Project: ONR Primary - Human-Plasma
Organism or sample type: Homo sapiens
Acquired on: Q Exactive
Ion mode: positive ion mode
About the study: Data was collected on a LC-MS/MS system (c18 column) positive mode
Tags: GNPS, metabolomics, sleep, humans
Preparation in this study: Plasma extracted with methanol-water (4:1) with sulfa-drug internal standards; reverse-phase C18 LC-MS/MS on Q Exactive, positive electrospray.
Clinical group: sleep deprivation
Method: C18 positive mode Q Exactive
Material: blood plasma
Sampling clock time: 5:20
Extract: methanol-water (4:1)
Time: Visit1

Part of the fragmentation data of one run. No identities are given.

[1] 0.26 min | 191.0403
strong (>30%): 191.040
medium (5-30%): 173.030 62.982
weak (<5%): 174.034 147.053 84.081 80.948

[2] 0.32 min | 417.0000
strong (>30%): 381.026 199.991
medium (5-30%): 382.030 359.043 337.037 269.048 255.033 80.948
weak (<5%): 62.982

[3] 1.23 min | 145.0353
strong (>30%): 122.019
medium (5-30%): 118.065 97.008 84.960
weak (<5%): 120.981 102.970

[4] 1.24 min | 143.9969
strong (>30%): 122.019 120.024 84.960
medium (5-30%): 120.981 102.970 97.008
weak (<5%): 78.997 56.965

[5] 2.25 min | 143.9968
strong (>30%): 122.019 120.023 84.960
medium (5-30%): 120.981 102.970 97.008
weak (<5%): 102.013 78.997

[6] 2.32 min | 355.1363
strong (>30%): 355.136 190.122
medium (5-30%): 191.126 152.020 113.132 60.887

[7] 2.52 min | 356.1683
strong (>30%): 356.169
weak (<5%): 231.969 158.178 151.054 140.957

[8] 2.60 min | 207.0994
strong (>30%): 207.099 84.960
medium (5-30%): 143.997 125.986 120.981 102.970
weak (<5%): 149.060 94.985

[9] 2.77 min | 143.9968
strong (>30%): 122.019 120.023 84.960
medium (5-30%): 121.966 120.981 102.970 97.007 88.023 79.018
weak (<5%): 102.013

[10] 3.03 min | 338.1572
strong (>30%): 338.157
weak (<5%): 98.041

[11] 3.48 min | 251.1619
strong (>30%): 251.161
medium (5-30%): 229.076 220.131 89.060
weak (<5%): 103.009 97.054

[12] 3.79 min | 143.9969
strong (>30%): 122.019 120.023 84.960
medium (5-30%): 121.966 120.981 102.970 97.008 88.023 79.018 78.997

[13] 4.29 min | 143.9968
strong (>30%): 122.019 120.023 84.960 79.018
medium (5-30%): 121.966 120.981 102.970 97.008 88.023 60.958

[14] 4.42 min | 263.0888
strong (>30%): 263.089
medium (5-30%): 64.024
weak (<5%): 57.991

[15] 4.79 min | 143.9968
strong (>30%): 122.019 121.966 120.023 88.023 84.960 79.018
medium (5-30%): 102.970 97.007 62.929 60.958

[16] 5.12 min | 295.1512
strong (>30%): 295.151
medium (5-30%): 277.217 131.050 95.085 70.956

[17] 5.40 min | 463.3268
strong (>30%): 458.480 60.056

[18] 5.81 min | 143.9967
strong (>30%): 122.019 121.966 88.023 84.960 79.018
medium (5-30%): 120.023 70.013 62.929 60.958 56.965

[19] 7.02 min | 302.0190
strong (>30%): 112.099
medium (5-30%): 302.020 256.882 243.007 116.950 99.948 90.948 74.930 72.937 70.065

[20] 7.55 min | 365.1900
strong (>30%): 319.157 301.145
medium (5-30%): 299.129 283.136 281.120 279.105
weak (<5%): 223.087 159.175 147.812 72.937

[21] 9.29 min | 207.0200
strong (>30%): 133.975 115.964
medium (5-30%): 184.001 165.991 165.113 116.972
weak (<5%): 156.991 124.087

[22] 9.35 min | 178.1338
strong (>30%): 178.134
medium (5-30%): 155.975 88.022
weak (<5%): 102.948 79.947 58.090 58.066

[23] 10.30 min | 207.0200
strong (>30%): 133.975 115.964
medium (5-30%): 184.001 165.991
weak (<5%): 156.991 116.972

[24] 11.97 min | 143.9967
strong (>30%): 122.019 121.966 88.023 84.960 79.018
medium (5-30%): 120.965 102.970 70.013 62.929 56.965

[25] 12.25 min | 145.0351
strong (>30%): 122.019
medium (5-30%): 121.966 97.008 84.960
weak (<5%): 103.955 102.970 62.929
